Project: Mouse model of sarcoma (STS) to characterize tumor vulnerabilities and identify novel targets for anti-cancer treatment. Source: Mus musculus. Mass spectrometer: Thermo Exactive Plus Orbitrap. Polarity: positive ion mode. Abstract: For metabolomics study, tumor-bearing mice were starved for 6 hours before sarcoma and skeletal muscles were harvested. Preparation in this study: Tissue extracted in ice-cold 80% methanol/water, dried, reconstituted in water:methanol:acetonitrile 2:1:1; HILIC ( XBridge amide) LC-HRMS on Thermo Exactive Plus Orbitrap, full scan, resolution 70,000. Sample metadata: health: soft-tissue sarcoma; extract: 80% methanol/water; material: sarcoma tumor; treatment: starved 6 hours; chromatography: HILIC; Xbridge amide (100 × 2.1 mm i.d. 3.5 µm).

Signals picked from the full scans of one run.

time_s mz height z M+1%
486 360.150 1.7e6 1 15
486 124.025 1.1e6 1 5
491 218.114 1.2e6 1 9
491 124.025 9.0e5 - -
491 84.044 8.4e5 - -
492 156.077 1.2e7 1 6
492 170.093 4.8e6 - -
492 133.080 2.1e6 - -
492 203.053 1.2e6 1 6
492 90.055 7.7e5 1 3
492 194.118 5.7e5 1 10
494 184.074 1.1e7 1 5
494 118.086 4.2e6 1 5
494 299.172 7.3e5 1 13
496 130.098 7.1e5 1 6
502 453.221 7.0e5 - -
503 227.114 1.7e8 1 10
503 110.071 6.9e6 1 6
503 210.088 6.3e6 1 9
503 249.096 3.1e6 1 11
503 228.111 2.3e6 - -
503 181.109 1.6e6 1 11
503 209.104 1.1e6 - -
503 198.087 9.3e5 1 5
504 467.237 2.9e6 1 20
504 96.067 8.7e5 - -
504 95.061 5.8e5 1 6
505 241.130 7.6e8 1 11
505 121.068 2.0e7 1 2
505 212.103 1.8e7 1 9
505 170.093 1.1e7 1 8
505 242.127 8.5e6 - -
505 481.252 7.3e6 1 22
505 263.112 6.9e6 1 11
505 121.570 2.1e6 - -
505 197.140 1.6e6 1 8
505 168.113 1.6e6 1 10
505 109.076 1.3e6 1 9
505 224.103 1.0e6 1 8
505 260.103 9.6e5 2 21
505 153.066 8.5e5 - -
505 126.103 8.2e5 - -
505 503.236 7.6e5 1 22
505 124.087 7.1e5 - -
505 252.114 7.0e5 2 35
505 95.060 6.4e5 1 5
505 194.092 5.4e5 - -
506 96.068 6.6e5 - -
507 276.192 1.8e6 1 15
507 241.172 6.2e5 - -
507 325.113 5.8e5 - -
507 241.091 5.0e5 - -
508 176.165 7.5e6 1 9
508 522.204 1.5e6 1 23
508 124.024 1.1e6 1 16
510 282.120 3.1e6 1 12
510 98.975 1.5e6 - -
510 140.002 1.0e6 1 5
511 132.077 1.7e7 1 4
511 130.098 8.7e5 - -
512 137.071 1.6e6 1 8
513 205.119 1.8e6 1 8
516 122.081 5.8e5 - -
521 242.642 6.5e5 2 24
526 98.975 1.6e6 - -
526 158.013 5.9e5 1 4
528 142.035 1.7e6 1 13
528 165.051 8.4e5 1 11
528 128.071 5.9e5 1 6
535 160.902 1.9e6 - -
535 156.042 1.8e6 1 5
535 314.788 6.8e5 - -
536 212.852 1.7e6 - -
536 96.925 1.3e6 - -
537 136.936 8.3e5 - -
538 290.884 9.4e6 1 5
538 372.830 6.9e6 - -
538 192.907 3.1e6 1 3
538 316.921 2.8e6 1 7
538 374.828 2.3e6 1 7
538 140.937 8.0e5 - -
538 334.875 7.5e5 - -
538 804.673 5.2e5 - -
539 136.940 1.3e8 1 0
539 234.917 8.8e7 1 5
539 318.879 1.9e6 - -
539 862.715 1.8e6 1 34
539 512.875 1.0e6 1 15
539 332.874 8.5e5 - -
539 220.902 8.1e5 - -
539 332.878 7.7e5 - -
539 320.877 6.2e5 - -
539 670.761 5.2e5 - -
539 618.772 4.9e5 1 59
542 332.894 1.2e8 1 7
542 528.849 3.0e7 1 11
542 626.826 2.5e7 1 13
542 430.871 2.1e7 1 9
542 724.803 5.6e6 1 17
542 470.807 4.6e6 - -
542 666.761 4.6e6 1 23
542 336.890 3.4e6 1 7
542 764.737 3.4e6 1 21
542 568.784 3.3e6 1 14
542 630.823 2.2e6 1 18
542 822.780 2.0e6 1 19
542 486.838 2.0e6 1 9
542 532.846 2.0e6 1 13
542 472.805 2.0e6 - -
542 584.815 1.5e6 1 11
542 238.914 1.4e6 - -
542 414.898 1.2e6 1 13
542 434.867 1.1e6 1 9
542 84.911 1.0e6 - -
542 530.828 9.9e5 1 11
542 610.852 9.0e5 - -
542 136.946 9.0e5 - -
542 728.801 8.2e5 1 23
542 514.833 8.1e5 1 10
542 612.810 7.9e5 1 13
542 630.803 7.6e5 1 11
542 826.777 5.8e5 - -
542 234.930 5.6e5 - -
542 768.733 5.4e5 - -
543 122.925 7.4e5 - -
544 137.944 2.9e6 - -
546 176.876 5.0e7 1 1
546 472.786 5.8e5 1 7
546 428.796 5.2e5 - -
547 136.936 5.8e5 - -
549 330.819 1.4e6 - -
549 274.853 8.6e5 - -
549 180.872 7.9e5 - -
550 94.930 1.3e7 - -
550 96.928 2.0e6 - -
550 278.952 6.3e5 1 17
550 294.930 5.4e5 - -
551 314.788 7.4e5 - -
551 174.896 6.3e5 - -
555 94.930 9.0e6 - -
555 156.042 2.0e6 1 5
556 160.902 9.2e6 1 1
556 218.944 3.6e6 1 5
557 300.947 3.6e6 1 6
557 78.956 1.6e6 - -
557 258.936 9.8e5 - -
557 324.908 8.4e5 - -
558 144.928 1.4e7 1 1
558 120.966 3.5e6 1 2
558 382.950 1.1e6 1 9
558 250.892 7.6e5 - -
558 464.953 7.1e5 1 11
558 180.904 5.2e5 - -
559 284.973 1.6e7 1 6
559 202.970 6.3e6 1 4
559 366.976 4.3e6 1 10
559 242.962 3.2e6 1 5
559 308.934 2.9e6 1 6
559 390.937 1.2e6 1 8
559 266.923 1.1e6 1 5
559 472.941 8.3e5 1 11
559 348.927 4.9e5 - -
561 268.999 6.5e7 1 7
561 104.992 5.5e7 1 2
561 128.954 4.0e7 1 1
561 186.996 3.4e7 1 4
561 351.002 1.3e7 1 9
561 226.988 1.1e7 1 4
561 292.960 1.1e7 1 5
561 433.005 9.1e6 1 12
561 374.963 4.9e6 1 7
561 515.008 4.3e6 1 14
561 250.949 3.4e6 1 3
561 456.966 3.3e6 1 11
561 448.979 2.6e6 1 12
561 332.953 2.2e6 1 6
561 538.970 2.1e6 1 11
561 597.012 1.8e6 1 19
561 164.930 1.4e6 - -
561 530.983 1.3e6 1 10
561 398.924 1.3e6 1 6
561 620.972 1.3e6 1 13
561 254.983 1.2e6 1 6
561 144.985 1.1e6 - -
561 480.928 1.0e6 1 11
561 414.956 8.2e5 - -
561 679.014 7.9e5 1 16
561 562.931 7.9e5 1 13
561 262.982 7.3e5 1 8
561 247.004 6.7e5 - -
561 496.959 6.3e5 1 31
561 702.976 6.3e5 1 14
561 554.943 6.2e5 1 17
561 612.985 5.6e5 1 16
561 210.957 5.5e5 - -
561 546.957 5.1e5 1 13
561 644.934 5.1e5 1 12
561 344.985 4.8e5 - -
566 274.910 7.3e5 - -
566 142.948 6.9e5 - -
566 168.946 6.0e5 - -
569 140.068 8.3e5 1 5
570 95.060 1.5e6 - -
573 98.975 1.6e6 - -
578 112.087 1.1e7 1 6
578 95.061 5.3e6 - -
584 124.025 6.7e5 - -
591 98.975 1.9e6 - -
591 124.025 6.5e5 - -
601 156.077 8.6e5 1 7
607 165.051 9.0e5 - -
608 116.986 5.3e5 - -
610 142.035 2.4e6 - -
615 301.153 9.2e5 1 10
625 98.975 2.1e6 - -
627 246.182 8.6e6 1 12
628 179.129 9.1e6 2 19
628 357.250 7.6e6 1 18
628 203.151 2.7e6 1 9
632 84.081 9.4e5 - -
634 98.975 2.0e6 - -
635 161.129 2.4e6 1 7
635 191.139 7.3e5 1 9
637 147.113 8.8e6 1 0
637 130.086 6.1e6 1 0
637 84.081 2.5e6 1 6
637 169.095 6.0e5 1 5
637 148.116 5.9e5 1 2
638 189.160 1.7e7 1 10
642 132.077 3.4e6 1 5
642 189.135 7.3e5 1 8
642 88.076 6.3e5 - -
644 175.119 3.0e7 1 7
644 124.025 1.1e6 1 4
648 98.975 1.9e6 - -
655 123.055 7.0e5 - -
670 98.976 1.6e6 - -
672 88.076 6.2e5 - -
684 88.076 5.9e5 - -
710 88.076 5.7e5 - -
714 123.055 5.8e5 - -
724 98.976 1.2e6 - -
726 88.076 5.6e5 - -
729 98.976 1.2e6 - -
738 98.976 1.1e6 - -
